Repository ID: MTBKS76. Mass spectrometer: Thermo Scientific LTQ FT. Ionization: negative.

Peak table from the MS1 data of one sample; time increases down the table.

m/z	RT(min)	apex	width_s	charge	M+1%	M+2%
391.081	22.30	6.0e3	16	-	-	-
643.062	22.30	4.5e3	18	1	25	60
491.141	22.30	4.3e3	53	-	-	-
537.085	22.30	4.3e3	14	-	-	-
757.222	22.30	3.2e3	12	-	-	-
709.201	22.30	2.1e3	14	-	-	-
459.068	22.30	1.8e3	9	-	-	-
375.070	22.34	5.9e3	18	-	-	-
191.056	22.34	2.9e3	23	-	-	-
573.058	22.34	2.7e3	18	-	-	-
180.973	22.34	2.2e3	9	-	-	-
597.038	22.34	2.2e3	18	-	-	-
613.238	22.34	2.0e3	9	-	-	-
421.076	22.38	6.5e3	18	1	20	-
674.196	22.38	6.0e3	14	-	-	-
295.140	22.38	4.4e3	18	-	-	-
595.040	22.38	3.5e3	14	-	-	-
702.200	22.38	2.4e3	14	-	-	-
351.168	22.38	2.2e3	12	-	-	-
337.151	22.41	9.6e3	17	-	-	-
499.108	22.41	2.7e3	19	1	23	-
679.247	22.41	2.6e3	12	-	-	-
1137.665	22.41	2.3e3	323	-	-	-
727.248	22.45	1.6e4	14	1	30	-
431.120	22.45	6.6e3	21	1	24	-
605.085	22.45	4.9e3	14	1	22	52
453.102	22.45	3.3e3	17	-	-	-
795.235	22.45	2.1e3	14	-	-	-
321.156	22.49	3.1e3	18	-	-	-
180.973	22.49	1.8e3	44	-	-	-
219.966	22.54	3.9e3	23	-	-	-
609.206	22.58	2.8e3	16	-	-	-
340.104	22.58	2.1e3	25	-	-	-
162.954	22.62	3.8e3	236	-	-	-
435.188	22.62	2.5e3	30	-	-	-
640.176	22.71	2.2e3	30	-	-	-
660.161	22.75	1.9e3	30	1	33	80
486.197	22.80	5.2e3	28	1	21	-
638.179	22.80	3.3e3	30	-	-	-
590.055	22.84	5.9e3	474	1	25	-
